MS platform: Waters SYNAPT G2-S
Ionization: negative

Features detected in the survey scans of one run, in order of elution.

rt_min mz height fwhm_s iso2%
1.29 231.991 2.8e3 7 -
1.29 303.028 1.6e3 6 -
1.29 519.095 1.5e3 5 -
1.29 243.098 1.4e3 6 -
1.29 614.237 9.0e2 6 -
1.29 369.005 6.4e2 6 -
1.29 308.098 6.4e2 8 -
1.29 384.978 6.3e2 5 -
1.29 148.040 5.9e2 7 -
1.29 158.082 4.2e2 6 -
1.32 298.068 4.3e3 4 -
1.32 202.072 2.7e3 5 -
1.32 306.062 6.1e2 7 -
1.32 133.050 4.9e2 7 -
1.32 140.071 4.2e2 9 -
1.33 282.083 3.8e3 3 -
1.33 250.038 3.8e3 5 -
1.33 338.051 2.2e3 11 -
1.33 232.028 2.2e3 5 -
1.33 337.077 2.1e3 3 -
1.33 657.091 1.3e3 6 -
1.33 179.034 9.9e2 5 -
1.33 187.024 9.7e2 8 -
1.33 438.064 7.6e2 5 -
1.33 470.091 7.2e2 10 -
1.33 296.116 4.3e2 10 -
1.33 276.109 4.1e2 15 -
1.35 275.022 4.4e3 3 -
1.35 383.117 2.4e3 3 -
1.35 147.066 2.1e3 6 -
1.35 218.012 1.1e3 5 -
1.35 212.023 9.5e2 4 -
1.35 183.029 8.2e2 10 -
1.35 260.077 6.7e2 9 -
1.35 541.078 6.2e2 8 -
1.35 129.056 5.2e2 6 -
1.35 974.359 4.7e2 4 -
1.35 135.030 4.6e2 6 -
1.37 186.077 5.1e3 6 -
1.37 248.970 3.1e3 4 -
1.37 283.068 2.1e3 3 -
1.37 512.064 1.9e3 11 16
1.37 142.087 1.7e3 6 -
1.37 243.050 5.8e2 6 -
1.37 260.023 5.6e2 7 -
1.37 475.105 4.9e2 6 -
1.37 110.024 4.5e2 15 -
1.39 169.014 2.1e3 6 -
1.39 141.019 1.7e3 4 -
1.39 114.092 1.0e3 6 -
1.39 280.084 1.0e3 10 -
1.39 716.218 3.2e2 10 -
1.40 281.088 4.0e3 4 -
1.40 230.012 3.9e3 4 -
1.40 155.035 3.0e3 4 -
1.40 639.134 2.9e3 3 -
1.40 195.077 2.5e3 4 -
1.40 178.051 1.6e3 4 -
1.40 213.087 1.4e3 5 -
1.40 379.032 1.1e3 4 -
1.40 355.076 1.1e3 4 -
1.40 341.047 1.0e3 7 -
1.40 518.111 7.8e2 6 -
1.40 206.048 7.5e2 9 -
1.40 439.014 6.6e2 7 -
1.40 236.059 4.5e2 5 -
1.42 326.050 5.0e3 3 -
1.42 144.066 3.8e3 4 -
1.42 175.025 2.8e3 5 -
1.42 663.125 2.4e3 3 -
1.42 269.124 1.9e3 5 -
1.42 202.018 1.6e3 3 -
1.42 373.097 1.6e3 3 -
1.42 193.035 1.6e3 9 -
1.42 291.016 9.8e2 7 -
1.42 432.123 9.0e2 8 -
1.42 100.076 6.3e2 15 -
1.42 192.032 6.2e2 4 -
1.42 231.048 5.6e2 7 -
1.44 299.070 3.8e3 4 -
1.44 200.093 3.4e3 3 -
1.44 162.023 2.2e3 7 -
1.44 278.069 1.7e3 7 -
1.44 323.096 9.8e2 10 -
1.44 511.072 4.9e2 6 -
1.44 486.083 4.7e2 5 -
1.44 339.053 4.6e2 8 -
1.44 283.091 4.6e2 5 -
1.45 170.046 3.8e3 6 -
1.45 250.038 2.8e3 6 -
1.45 367.032 2.2e3 5 -
1.45 126.056 1.9e3 7 -
1.45 301.102 1.8e3 5 -
1.45 334.113 1.4e3 7 -
1.45 238.076 1.4e3 4 -
1.45 210.038 1.4e3 3 -
1.45 452.080 1.2e3 6 -
1.45 188.092 8.3e2 5 -
1.45 307.102 8.1e2 4 -
1.45 469.541 5.2e2 6 -
1.45 115.004 3.6e2 8 -
1.47 296.080 4.2e3 4 -
1.47 116.035 4.2e3 4 -
1.47 340.066 3.4e3 5 -
1.47 205.071 3.0e3 4 -
1.47 241.082 2.8e3 5 -
1.47 232.028 2.3e3 7 -
1.47 375.128 1.7e3 5 -
1.47 290.087 1.6e3 5 -
1.47 259.092 1.4e3 5 -
1.47 327.128 1.2e3 10 -
1.47 345.140 1.2e3 6 -
1.47 141.056 1.2e3 4 -
1.47 398.143 1.1e3 6 -
1.47 188.056 9.5e2 7 -
1.47 219.992 9.3e2 5 -
1.47 192.023 8.8e2 26 -
1.47 140.035 6.0e2 7 -
1.47 197.093 5.9e2 4 -
1.47 289.053 5.0e2 5 -
1.47 341.106 4.3e2 14 -
1.50 305.043 5.1e3 6 -
1.50 344.097 3.3e3 5 -
1.50 241.046 2.8e3 5 -
1.50 123.009 2.1e3 5 -
1.50 313.055 1.9e3 5 -
1.50 261.056 1.9e3 4 -
1.50 172.098 1.4e3 7 -
1.50 387.089 8.7e2 8 -
1.50 303.071 8.2e2 6 -
1.50 417.098 4.5e2 8 -
1.50 274.986 4.4e2 19 -
1.50 241.979 3.5e2 10 -
1.50 479.078 3.5e2 8 -
1.52 723.101 3.6e3 3 -
1.52 485.088 3.1e3 3 -
1.52 501.061 1.8e3 3 -
1.52 477.087 9.2e2 7 -
1.52 153.019 5.6e2 8 -
1.52 123.045 4.2e2 10 -
1.53 213.087 4.6e3 3 -
1.53 265.092 4.4e3 11 -
1.53 135.045 3.3e3 8 -
1.53 179.035 2.6e3 7 -
1.53 219.077 1.8e3 4 -
1.53 262.000 1.7e3 5 -
1.53 224.962 1.6e3 7 -
1.53 440.080 1.4e3 7 -
1.53 208.989 1.1e3 7 -
1.53 200.986 1.0e3 14 -
1.53 556.939 7.2e2 4 -
1.53 147.013 6.2e2 5 -
1.53 230.997 4.9e2 8 -
1.53 107.050 4.6e2 5 -
1.53 133.029 3.9e2 6 -
1.53 171.077 3.8e2 6 -
1.53 558.977 3.6e2 4 -
1.53 521.103 3.3e2 10 -
1.55 203.997 4.4e3 5 -
1.55 120.012 4.3e3 5 -
1.55 205.035 4.1e3 5 -
1.55 297.118 3.9e3 3 -
1.55 266.033 2.8e3 7 -
1.55 529.072 2.6e3 3 -
1.55 227.055 2.2e3 7 -
1.55 271.989 2.1e3 8 -
1.55 124.040 9.7e2 5 -
1.55 200.985 9.0e2 27 -
1.55 300.119 6.3e2 12 -
1.55 203.055 6.2e2 13 -
1.55 276.018 5.8e2 6 -
1.55 279.017 5.3e2 10 -
1.57 162.023 5.2e3 5 -
1.57 269.077 2.3e3 8 -
1.57 192.981 2.2e3 4 -
1.57 171.066 2.0e3 6 -
1.57 331.095 1.6e3 4 -
1.57 145.050 1.3e3 5 -
1.57 454.190 1.1e3 5 -
1.57 389.106 1.1e3 4 -
1.57 341.145 1.0e3 5 -
1.57 128.071 7.8e2 13 -
1.57 275.070 5.8e2 9 -
1.57 306.118 5.1e2 12 -
1.59 220.993 3.1e3 4 -
1.59 172.061 2.2e3 11 -
1.59 232.082 2.1e3 9 -
1.59 293.032 2.1e3 4 -
1.59 354.080 1.8e3 4 -
1.59 243.050 1.5e3 8 -
1.60 158.082 3.9e3 4 -
1.60 540.237 3.4e3 4 -
1.60 184.061 3.1e3 4 -
1.60 234.991 3.0e3 5 -
1.60 237.091 2.2e3 3 -
1.60 272.991 1.9e3 21 -
1.60 141.019 9.2e2 5 -
1.60 177.009 8.5e2 4 -
1.60 158.925 7.9e2 5 -
1.60 293.084 6.4e2 3 -
1.62 160.061 4.6e3 4 -
1.62 244.082 4.5e3 4 -
1.62 258.007 4.4e3 3 -
1.62 410.070 1.3e3 3 -
1.62 178.052 1.2e3 4 -
1.62 363.090 4.1e2 22 -
1.64 211.072 2.9e3 7 -
1.64 302.080 2.5e3 5 -
1.64 418.124 2.1e3 7 -
1.64 239.067 1.2e3 7 -
1.64 323.094 8.3e2 9 -
1.64 452.080 8.3e2 6 -
1.64 191.092 5.6e2 6 -
1.64 215.055 4.7e2 9 -
1.64 157.050 3.9e2 5 -
1.65 250.074 4.7e3 5 -
1.65 143.035 3.8e3 5 -
1.65 281.123 3.2e3 5 -
1.65 321.075 2.7e3 8 -
1.65 285.055 2.7e3 6 -
1.65 121.030 2.1e3 9 -
1.65 435.074 2.0e3 5 -
1.65 262.986 1.7e3 4 -
1.65 245.061 1.6e3 6 -
1.65 335.096 1.5e3 8 -
1.65 275.021 1.1e3 7 -
1.65 200.056 1.0e3 5 -
1.65 311.124 9.8e2 5 -
1.65 185.045 6.4e2 14 -
1.68 273.061 3.4e3 5 -
1.68 213.040 2.2e3 5 -
1.68 145.014 1.7e3 14 -
1.68 582.247 1.6e3 5 -
1.68 353.106 1.5e3 6 -
1.68 348.084 1.3e3 8 -
1.68 369.041 1.3e3 8 -
1.68 356.097 1.2e3 16 -
1.68 470.090 7.3e2 11 -
1.68 242.066 5.4e2 9 -
1.68 195.031 4.4e2 5 -
1.68 399.050 3.8e2 9 -
1.68 315.119 3.4e2 6 -
1.70 137.024 4.5e3 5 -
1.70 288.017 3.3e3 5 -
1.70 625.095 2.8e3 4 -
1.70 239.056 2.6e3 4 -
1.70 169.014 2.5e3 5 -
1.70 262.003 2.4e3 8 -
1.70 299.062 1.1e3 4 -
1.70 254.981 9.3e2 12 -
1.70 123.008 8.9e2 5 -
1.70 400.980 6.5e2 4 -
1.70 403.125 6.5e2 12 -
1.70 173.986 4.7e2 9 -
1.72 173.045 4.8e3 3 -
1.72 293.086 4.6e3 7 -
1.72 230.012 4.3e3 3 -
1.72 242.103 3.8e3 4 -
1.72 409.042 3.8e3 4 -
1.72 342.081 3.5e3 3 -
1.72 419.116 3.5e3 8 -
1.72 214.072 3.5e3 3 -
1.72 491.101 3.3e3 4 -
1.72 415.085 2.7e3 6 -
1.72 283.042 2.2e3 6 -
1.72 115.040 2.1e3 6 -
1.72 243.134 1.9e3 6 -
1.72 129.055 1.9e3 6 -
1.72 351.127 1.8e3 15 -
1.72 308.079 1.6e3 7 -
1.72 505.116 1.3e3 7 -
1.72 211.061 1.3e3 13 -
1.72 352.067 1.2e3 10 -
1.72 417.101 1.1e3 12 -
1.72 166.051 1.1e3 7 -
1.72 248.059 1.1e3 3 -
1.72 299.041 9.9e2 7 -
1.72 319.148 9.4e2 7 -
1.72 155.035 8.3e2 9 -
1.72 260.077 7.5e2 9 -
1.72 371.097 6.7e2 7 -
1.72 425.032 5.8e2 7 -
1.72 164.035 5.2e2 7 -
1.73 142.051 5.4e3 4 -
1.73 252.087 4.9e3 4 -
1.73 303.118 4.6e3 6 -
1.73 471.159 4.5e3 3 -
1.73 245.113 3.6e3 6 -
1.73 339.073 2.9e3 4 -
1.73 246.006 2.7e3 9 -
1.73 227.066 2.4e3 5 -
1.73 334.103 2.3e3 5 -
1.73 256.082 1.9e3 4 -
1.73 103.004 1.8e3 6 -
1.73 218.103 1.8e3 5 -
1.73 187.061 1.4e3 9 -
1.73 257.066 1.4e3 5 -
1.73 375.092 1.2e3 9 -
1.73 267.097 1.1e3 13 -
1.73 287.033 9.9e2 10 -
1.73 398.108 9.3e2 7 -
1.73 381.097 5.3e2 8 -
1.75 183.066 5.7e3 4 -
1.75 329.050 5.5e3 5 -
1.75 343.065 5.5e3 6 -
1.75 277.083 4.1e3 4 -
1.75 347.144 4.0e3 9 -
1.75 425.073 3.8e3 4 -
1.75 320.080 3.2e3 4 -
1.75 173.009 2.9e3 5 -
1.75 341.088 2.7e3 7 -
1.75 331.099 2.1e3 5 -
1.75 184.061 2.0e3 9 -
1.75 265.002 1.8e3 4 -
1.75 377.105 1.8e3 9 -
1.75 292.048 1.8e3 3 -
1.75 222.973 1.7e3 3 -
1.75 169.050 1.5e3 8 -
1.75 117.019 1.3e3 3 -
1.75 157.014 1.3e3 10 -
1.75 533.148 1.2e3 7 -
1.75 387.122 1.1e3 5 -
1.75 176.028 1.0e3 8 -
1.75 445.093 9.1e2 8 -
1.75 423.057 8.5e2 13 -
1.75 165.067 6.3e2 9 -
1.75 334.057 6.2e2 4 -
1.75 145.050 5.9e2 5 -
1.77 187.109 5.4e3 4 -
1.77 276.054 4.2e3 5 -
1.77 260.022 4.1e3 5 -
1.77 317.134 4.0e3 3 -
1.77 232.027 4.0e3 7 -
1.77 466.056 3.5e3 3 -
1.77 218.012 3.2e3 4 -
1.77 141.019 3.2e3 4 -
1.77 359.059 2.8e3 5 -
1.77 323.133 2.5e3 4 -
1.77 373.112 2.3e3 7 -
1.77 261.055 2.0e3 6 -
1.77 435.021 2.0e3 4 -
1.77 241.046 1.9e3 5 -
1.77 258.007 1.8e3 8 -
1.77 243.991 1.6e3 7 -
1.77 393.047 1.4e3 6 -
1.77 262.038 1.4e3 6 -
1.77 288.108 1.3e3 9 -
1.77 180.067 1.1e3 13 -
1.77 396.089 8.0e2 5 -
1.77 531.094 7.4e2 9 -
1.77 209.057 6.7e2 10 -
1.77 431.117 6.4e2 10 -
1.79 319.059 3.9e3 8 -
1.79 345.081 3.6e3 6 -
1.79 605.130 3.5e3 6 -
1.79 310.095 3.4e3 4 -
1.79 266.070 3.3e3 6 -
1.79 143.035 2.9e3 4 -
1.79 178.984 2.7e3 6 -
1.79 275.069 2.3e3 9 -
1.79 383.100 2.3e3 4 -
1.79 307.047 2.0e3 10 -
1.79 429.101 1.8e3 5 -
1.79 250.001 1.5e3 7 -
1.79 364.103 1.2e3 8 -
1.79 200.092 1.1e3 10 -
1.79 437.037 1.1e3 9 -
1.79 411.054 1.1e3 8 -
1.79 198.077 1.1e3 6 -
1.79 466.095 9.6e2 5 -
1.80 509.056 4.4e3 4 -
1.80 329.085 4.1e3 5 -
1.80 304.012 3.6e3 3 -
1.80 172.061 3.3e3 4 -
1.80 350.053 3.3e3 4 -
1.80 359.096 3.1e3 6 -
1.80 175.061 2.7e3 5 -
1.80 343.103 2.6e3 7 -
1.80 403.119 2.5e3 5 -
1.80 351.037 2.1e3 3 -
1.80 330.082 1.8e3 4 -
1.80 388.123 1.7e3 5 -
1.80 227.056 1.6e3 6 -
1.80 292.085 1.4e3 11 -
1.80 291.107 1.1e3 12 -
1.80 211.028 1.1e3 4 -
1.80 147.012 1.1e3 9 -
1.80 127.040 9.7e2 5 -
1.80 387.090 9.3e2 10 -
1.80 296.080 8.9e2 16 -
1.82 109.029 5.5e3 6 -
1.82 200.002 5.2e3 6 -
1.82 379.066 4.9e3 4 -
1.82 328.066 4.3e3 9 -
1.82 609.141 3.0e3 6 -
1.82 159.031 2.6e3 9 -
1.82 124.040 2.6e3 6 -
1.82 373.075 2.5e3 6 -
1.82 246.044 2.3e3 5 -
1.82 270.109 2.2e3 5 -
